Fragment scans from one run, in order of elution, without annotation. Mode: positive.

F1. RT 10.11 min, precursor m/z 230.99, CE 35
214.03	536
212.95	833
212.16	597
207.10	260
203.32	420
202.37	471
199.20	384
189.86	359
189.10	270
185.28	260
184.40	999
173.50	267
132.21	781
129.27	272

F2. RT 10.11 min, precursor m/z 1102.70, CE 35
1084.61	242
1044.32	268
989.28	162
892.49	79
666.17	999
665.19	603
648.24	163
647.14	127
608.36	78
607.27	81
487.26	82
486.24	234
485.22	133
339.10	115

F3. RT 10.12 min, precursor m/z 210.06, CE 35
192.93	999
175.00	65

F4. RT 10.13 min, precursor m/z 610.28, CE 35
578.28	80
577.21	227
449.24	256
448.16	903
436.04	150
398.24	236
397.24	999
368.21	105
366.24	59
365.23	126
236.23	100
195.13	161

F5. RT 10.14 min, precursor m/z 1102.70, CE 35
1084.43	277
1044.33	390
989.43	61
893.41	80
892.16	70
666.38	999
665.28	739
648.27	210
647.24	152
607.36	66
504.34	60
486.23	229
485.22	147
339.03	118

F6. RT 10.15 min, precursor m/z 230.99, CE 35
225.29	384
214.19	523
213.03	587
212.19	999
194.20	155
185.09	529
184.00	167
174.39	160
158.99	197
155.91	162
155.11	153
132.16	781
130.98	203
129.03	171

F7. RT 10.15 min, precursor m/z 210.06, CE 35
192.86	999
175.08	62

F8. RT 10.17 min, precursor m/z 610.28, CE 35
578.25	80
577.22	240
449.21	220
448.14	999
436.04	124
398.31	245
397.21	976
368.21	117
366.28	55
365.21	115
236.18	86
195.12	164

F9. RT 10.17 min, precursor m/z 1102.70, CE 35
1084.41	409
1044.32	455
989.52	57
892.56	79
746.20	105
666.26	999
665.15	654
648.38	250
647.26	250
608.28	117
607.22	110
487.18	79
486.29	218
485.18	189

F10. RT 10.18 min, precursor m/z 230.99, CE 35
214.04	490
213.18	999
212.19	597
186.87	189
185.22	370
184.00	174
170.45	170
159.06	241
157.25	300
155.15	484
148.08	191
147.20	220
132.12	414
115.07	157

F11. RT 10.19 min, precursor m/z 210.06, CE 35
192.92	999
174.99	65

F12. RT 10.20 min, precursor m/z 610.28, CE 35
578.27	86
577.24	207
449.29	214
448.20	999
436.08	124
398.24	248
397.24	924
368.19	108
366.24	55
365.25	134
236.13	87
195.09	169

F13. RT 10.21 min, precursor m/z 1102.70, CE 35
1084.57	296
1044.53	249
1043.84	117
989.39	104
893.28	86
892.14	86
666.28	999
665.17	885
648.27	425
647.33	238
608.33	71
486.27	218
485.36	195
339.28	145

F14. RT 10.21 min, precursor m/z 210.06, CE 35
192.94	999
174.99	61

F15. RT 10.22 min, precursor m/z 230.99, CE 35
214.09	571
213.24	560
212.22	999
203.38	154
194.10	277
190.10	197
189.25	146
186.94	356
185.03	418
183.99	169
170.15	157
157.21	208
155.19	503
132.17	377

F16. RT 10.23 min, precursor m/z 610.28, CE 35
578.31	80
577.24	228
449.19	212
448.22	999
436.17	121
398.30	223
397.20	999
368.14	102
366.29	51
365.18	123
236.18	89
195.11	180

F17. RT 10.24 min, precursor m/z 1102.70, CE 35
1084.49	342
1074.56	91
1044.51	221
971.50	129
892.09	122
666.23	999
665.25	903
648.33	278
647.43	258
608.27	100
504.05	70
486.18	249
485.32	249
339.18	102

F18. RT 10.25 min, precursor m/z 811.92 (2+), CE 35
1222.50	90
1166.49	71
1165.49	202
1164.48	82
1066.41	69
794.32	62
788.36	124
737.87	63
736.93	999
723.54	71
722.77	129
680.41	687
667.06	72
666.26	161

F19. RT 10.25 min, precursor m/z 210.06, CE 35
192.89	999
175.10	58

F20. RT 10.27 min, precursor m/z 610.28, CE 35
578.31	90
577.20	236
449.27	265
448.19	999
436.08	149
398.22	246
397.17	960
368.13	115
366.23	45
365.17	141
236.17	89
195.16	190

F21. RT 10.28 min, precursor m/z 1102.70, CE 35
1084.58	491
1044.44	245
971.50	73
893.42	95
892.27	80
730.33	65
666.22	999
665.27	695
648.33	289
647.24	183
608.32	155
607.37	136
486.38	216
485.34	201

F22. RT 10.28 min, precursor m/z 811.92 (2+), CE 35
1222.50	150
1166.49	149
1165.45	288
1066.41	127
788.55	274
737.49	691
736.72	999
723.53	124
722.78	197
681.50	122
680.82	320
680.20	747
666.97	147
666.20	246

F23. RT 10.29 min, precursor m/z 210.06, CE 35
192.92	999
175.06	58

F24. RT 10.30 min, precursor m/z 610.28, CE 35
578.21	105
577.22	196
449.20	240
448.21	955
436.20	113
398.20	244
397.20	999
368.19	116
366.31	49
365.16	124
236.14	109
195.16	166

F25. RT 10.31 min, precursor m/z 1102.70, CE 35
1084.43	345
1044.32	263
1043.61	59
893.29	131
666.29	999
665.24	566
648.38	234
647.38	248
633.33	54
608.38	97
607.32	52
536.34	54
486.21	151
485.32	131

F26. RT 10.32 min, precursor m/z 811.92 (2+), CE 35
1222.55	121
1166.45	100
1165.47	248
1066.40	96
793.62	96
788.95	115
788.24	135
737.48	405
736.77	999
723.01	209
680.94	308
680.20	596
667.00	93
666.26	180

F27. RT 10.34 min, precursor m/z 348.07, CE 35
136.12	999
119.15	55

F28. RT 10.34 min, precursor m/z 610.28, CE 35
578.30	85
577.24	246
449.19	225
448.20	999
436.23	120
398.20	262
397.20	966
368.11	118
366.21	58
365.21	119
236.12	89
195.18	178

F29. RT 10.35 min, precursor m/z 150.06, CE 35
133.07	999
104.11	328

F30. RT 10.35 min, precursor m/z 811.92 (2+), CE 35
1222.53	144
1166.46	198
1165.47	266
1066.39	127
794.00	147
788.65	278
737.43	787
736.75	999
723.51	192
722.78	179
680.97	515
680.20	776
666.98	192
666.19	240

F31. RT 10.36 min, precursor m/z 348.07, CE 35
136.07	999
119.12	58

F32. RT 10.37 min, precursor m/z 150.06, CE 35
133.09	999
104.13	326

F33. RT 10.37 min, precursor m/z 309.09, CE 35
290.11	49
233.03	154
180.07	64
179.06	999
162.12	258

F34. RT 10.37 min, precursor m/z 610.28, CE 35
578.29	105
577.19	213
449.19	220
448.13	999
436.07	135
398.25	233
397.20	902
368.30	112
366.12	47
365.16	124
236.13	85
195.11	161

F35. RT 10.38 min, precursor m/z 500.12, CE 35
482.27	886
467.80	734
456.13	610
439.57	353
392.37	503
383.73	687
349.79	739
338.16	619
336.09	654
319.41	999
314.14	486
244.40	398
188.22	374
163.21	732

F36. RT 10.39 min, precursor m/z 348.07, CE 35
136.08	999
119.18	56

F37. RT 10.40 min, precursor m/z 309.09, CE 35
290.12	59
233.09	160
180.10	44
179.06	999
162.08	271

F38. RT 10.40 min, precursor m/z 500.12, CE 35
483.47	777
482.23	999
481.19	478
413.33	578
412.53	654
370.93	263
369.35	280
368.08	244
351.78	243
335.84	263
297.18	226
283.30	299
187.10	242
184.94	244

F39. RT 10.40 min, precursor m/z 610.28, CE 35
578.29	75
577.24	232
449.21	229
448.21	999
436.13	126
398.23	244
397.23	964
368.19	100
366.23	50
365.20	137
236.14	100
195.10	201

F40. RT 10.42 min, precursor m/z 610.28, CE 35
578.23	89
577.20	260
449.19	242
448.16	999
436.07	145
398.21	250
397.17	982
368.19	119
366.27	48
365.14	159
236.19	86
195.12	199
174.20	42

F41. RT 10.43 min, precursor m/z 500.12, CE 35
482.75	903
482.03	630
481.09	728
395.42	328
393.82	503
351.17	501
328.16	999
323.97	940
308.04	494
306.80	813

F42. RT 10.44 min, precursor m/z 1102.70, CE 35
1084.62	236
1044.20	300
989.22	72
893.24	73
892.59	85
666.34	999
665.18	706
648.38	261
647.39	180
633.28	60
608.48	60
607.14	74
486.26	158
485.28	99

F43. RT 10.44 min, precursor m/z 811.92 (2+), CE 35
1222.48	95
1166.49	87
1165.49	202
1164.50	101
788.99	103
788.28	105
737.13	999
736.40	212
723.49	120
722.79	145
680.98	313
680.28	466
679.68	95
666.29	162

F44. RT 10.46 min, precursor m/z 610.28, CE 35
578.22	92
577.21	219
449.21	241
448.20	999
436.04	149
398.25	213
397.27	957
368.14	108
366.24	45
365.25	138
236.16	103
195.13	177

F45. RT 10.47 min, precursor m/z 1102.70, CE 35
1084.62	287
1044.46	271
1043.59	86
892.40	97
666.30	999
665.21	557
648.37	250
647.20	141
608.29	81
607.30	59
514.23	64
504.16	65
486.25	164
485.22	119

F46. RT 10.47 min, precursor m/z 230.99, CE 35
214.07	203
213.11	999
212.38	165
207.79	44
200.15	45
196.17	202
195.09	185
185.20	137
171.25	85
157.07	53
116.22	68

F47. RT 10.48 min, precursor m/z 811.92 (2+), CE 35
1222.54	133
1166.48	97
1165.50	237
1164.55	128
1066.43	106
793.64	114
788.95	93
788.25	152
737.44	527
736.73	999
722.87	182
680.96	340
680.21	655
666.27	266

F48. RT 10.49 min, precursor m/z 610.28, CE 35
578.21	87
577.22	243
449.24	236
448.19	996
436.08	152
398.21	249
397.16	999
368.21	115
366.23	49
365.20	156
236.17	100
195.16	192

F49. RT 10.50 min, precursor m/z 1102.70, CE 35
1084.47	357
1044.31	321
893.35	134
892.16	76
746.05	85
666.26	999
665.22	608
648.26	402
647.30	169
504.14	81
487.31	77
486.27	172
485.33	127
339.24	93

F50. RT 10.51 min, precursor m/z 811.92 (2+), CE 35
1222.58	109
1166.48	97
1165.50	251
1164.50	117
1066.49	108
793.56	102
788.35	157
737.46	464
736.72	999
722.96	239
680.92	283
680.18	624
666.97	127
666.18	206

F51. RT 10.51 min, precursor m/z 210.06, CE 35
192.91	999
174.92	65

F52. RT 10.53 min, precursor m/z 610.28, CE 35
578.23	78
577.22	236
449.24	191
448.18	999
436.21	130
398.27	213
397.20	985
368.16	109
366.28	57
365.18	136
236.19	95
195.11	167

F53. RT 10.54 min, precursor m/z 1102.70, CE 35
1084.54	384
1044.35	233
893.37	110
666.25	999
665.16	801
648.31	236
647.18	227
608.19	100
607.34	75
536.19	73
487.31	81
486.34	173
485.24	163
339.16	93

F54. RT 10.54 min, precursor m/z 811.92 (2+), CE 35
1222.50	87
1166.49	85
1165.50	218
1164.46	84
1066.45	90
788.91	96
788.25	88
737.92	94
737.01	999
736.32	107
723.05	182
680.98	261
680.21	506
666.24	173

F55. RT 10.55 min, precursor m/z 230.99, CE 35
222.14	88
214.09	391
213.17	999
212.16	162
203.07	114
196.10	204
195.29	103
194.20	89
185.18	308
171.30	126
157.07	234
126.33	56
116.13	92
115.26	68

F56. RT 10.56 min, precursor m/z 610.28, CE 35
578.33	96
577.25	235
449.20	287
448.20	999
436.14	115
398.24	275
397.22	983
368.15	107
366.26	57
365.20	125
236.19	92
195.11	208

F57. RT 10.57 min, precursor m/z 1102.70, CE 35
1084.51	424
1044.36	269
971.58	57
892.40	62
834.63	57
666.17	999
665.25	582
648.29	206
647.28	138
608.22	91
504.44	62
487.11	65
486.24	206
485.34	136

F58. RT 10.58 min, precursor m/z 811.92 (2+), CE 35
1222.50	136
1165.45	260
1066.41	96
793.98	113
788.51	213
737.52	369
736.77	999
728.11	97
723.55	96
722.76	179
681.03	245
680.22	721
667.03	99
666.21	233

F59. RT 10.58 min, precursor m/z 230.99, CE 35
221.55	68
214.17	253
213.09	999
212.17	238
200.30	81
196.24	217
195.50	108
189.18	125
185.18	430
184.40	106
171.06	67
159.14	49
157.25	175
116.19	137

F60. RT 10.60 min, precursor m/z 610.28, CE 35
578.26	90
577.24	215
449.20	228
448.19	999
436.12	125
398.26	221
397.19	986
368.17	111
365.21	136
236.20	79
195.09	157

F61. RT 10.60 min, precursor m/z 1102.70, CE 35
1084.58	380
1083.92	85
1044.39	305
893.23	120
892.13	91
666.37	999
665.35	762
648.34	253
647.30	283
608.33	159
504.18	90
486.31	118
485.29	178
339.18	83

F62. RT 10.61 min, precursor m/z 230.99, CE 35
214.22	236
213.09	999
212.19	211
196.23	77
189.76	211
187.13	63
185.17	395
184.10	66
180.11	68
175.26	128
171.19	123
159.14	103
157.21	161
116.25	64

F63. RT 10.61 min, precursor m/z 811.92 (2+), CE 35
1222.47	140
1166.48	118
1165.48	235
1164.50	94
793.67	94
788.27	139
737.47	602
736.72	999
723.52	109
722.84	174
680.96	311
680.19	634
667.04	105
666.36	197

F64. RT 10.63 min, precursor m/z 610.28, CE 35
578.37	89
577.26	232
449.22	251
448.19	999
436.14	119
398.32	253
397.21	936
368.17	105
366.30	51
365.22	131
236.15	89
195.09	174

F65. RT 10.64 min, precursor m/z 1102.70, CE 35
1084.56	376
1074.37	63
1044.27	426
892.50	63
834.85	72
666.24	999
665.26	603
648.26	203
647.16	190
608.20	184
607.32	88
487.09	70
486.17	224
485.30	171

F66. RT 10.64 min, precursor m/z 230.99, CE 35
214.12	633
213.14	999
211.91	312
202.76	86
199.11	75
195.99	146
195.06	84
190.09	97
185.06	654
183.40	170
175.25	145
159.16	59
157.23	230
116.16	123

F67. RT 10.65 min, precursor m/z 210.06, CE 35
192.95	999
174.91	64

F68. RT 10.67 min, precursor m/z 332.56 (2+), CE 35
541.97	886
524.01	495
232.07	69
136.16	43
123.08	999

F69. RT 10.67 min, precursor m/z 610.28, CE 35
578.26	70
577.23	245
449.19	207
448.21	999
436.11	124
398.27	215
397.19	959
368.20	114
365.23	125
236.28	93
195.10	166

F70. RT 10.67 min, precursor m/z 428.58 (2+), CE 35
411.11	55
384.89	83
384.03	65
349.12	134
348.19	519
341.01	46
330.12	135
137.05	123
136.07	999

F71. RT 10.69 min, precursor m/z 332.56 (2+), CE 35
542.03	891
524.04	547
232.17	54
123.07	999

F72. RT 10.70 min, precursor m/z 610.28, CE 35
578.23	75
577.22	241
449.17	217
448.15	959
436.12	134
398.21	248
397.21	999
368.13	105
365.21	116
236.23	77
195.12	172

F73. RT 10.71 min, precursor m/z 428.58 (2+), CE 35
576.43	40
410.13	50
385.04	389
383.94	197
349.19	92
348.12	547
337.97	87
332.67	63
320.43	61
307.82	68
269.53	49
137.14	43
136.24	999

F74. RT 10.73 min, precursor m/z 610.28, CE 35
578.27	89
577.21	217
449.21	191
448.18	999
436.11	136
398.18	226
397.21	966
368.22	103
366.28	49
365.22	137
236.14	79
195.13	171
174.17	40

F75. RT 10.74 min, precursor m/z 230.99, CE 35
214.15	253
213.11	463
212.16	358
200.18	61
199.30	126
194.07	220
189.59	75
185.18	999
183.98	75
169.13	68
166.13	123
159.16	149
157.23	164
156.40	147

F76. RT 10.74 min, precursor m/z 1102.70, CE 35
1084.48	321
1044.23	366
971.47	96
893.29	70
892.42	80
666.31	999
665.29	896
648.20	310
647.14	291
608.34	83
607.13	60
486.23	321
485.21	102
339.06	118

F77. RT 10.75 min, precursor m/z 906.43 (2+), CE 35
716.21	999

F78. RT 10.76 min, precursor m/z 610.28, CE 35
578.32	68
577.27	240
449.20	200
448.21	999
436.24	94
398.28	249
397.22	961
368.17	121
366.15	49
365.15	123
236.24	96
195.12	163

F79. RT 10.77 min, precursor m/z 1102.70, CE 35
1084.49	343
1044.19	271
892.61	129
666.36	999
665.26	757
648.28	241
647.18	148
608.33	106
607.26	83
504.14	60
487.33	71
486.25	174
485.28	112
391.42	57

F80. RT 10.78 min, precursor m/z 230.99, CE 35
222.27	166
214.13	659
213.14	907
212.20	497
194.30	147
189.80	281
185.07	999
171.18	327
159.05	270
157.16	187
149.13	147
147.30	279
139.02	149
129.39	165

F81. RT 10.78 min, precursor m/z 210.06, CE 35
192.91	999
175.00	61

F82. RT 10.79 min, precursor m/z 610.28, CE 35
578.19	92
577.22	227
449.18	237
448.19	975
436.06	127
398.30	220
397.25	999
368.18	110
366.27	47
365.24	125
236.25	91
195.13	175

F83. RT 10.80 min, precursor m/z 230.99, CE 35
221.64	174
214.05	327
213.22	999
212.23	339
202.41	335
194.07	134
187.11	132
185.14	959
184.00	317
171.23	271
168.81	157
152.10	127
149.23	214
104.33	117

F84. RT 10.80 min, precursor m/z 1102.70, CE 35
1084.58	326
1044.40	290
666.18	999
665.17	767
648.30	331
647.22	260
608.30	87
607.15	120
505.28	83
504.20	109
487.25	127
486.28	178
485.23	235
339.05	101

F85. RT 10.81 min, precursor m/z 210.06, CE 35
192.92	999
175.04	62

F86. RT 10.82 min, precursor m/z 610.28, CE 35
578.31	88
577.23	221
449.14	215
448.13	958
436.08	134
398.25	227
397.19	999
368.20	106
365.23	118
236.21	81
195.14	181

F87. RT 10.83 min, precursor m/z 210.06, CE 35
192.91	999
175.03	60

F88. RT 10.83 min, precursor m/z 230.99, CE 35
214.24	574
213.20	999
212.14	974
203.38	110
185.54	226
184.93	981
175.29	436
167.30	56
158.11	56
151.36	242
147.17	78
135.07	153
129.17	111
86.15	111

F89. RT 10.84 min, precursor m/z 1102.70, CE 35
1084.51	408
1044.50	272
1043.58	107
989.49	58
666.35	999
665.24	754
648.27	171
647.22	222
607.40	108
598.49	60
504.19	99
487.23	77
486.22	176
485.29	150

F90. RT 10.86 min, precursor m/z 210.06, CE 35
192.96	999
175.08	66

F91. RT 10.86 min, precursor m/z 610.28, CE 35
578.20	107
577.17	242
449.16	267
448.15	966
436.16	121
398.23	260
397.24	999
368.17	108
366.32	61
365.19	128
236.17	81
195.08	154

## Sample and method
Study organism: Spinacia oleracea
Mass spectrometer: LTQ-FT (Thermo Fisher Scientific)
Sample: cultivar: Kanaji; organism: Spinacia oleracea; treatment: UV cut film
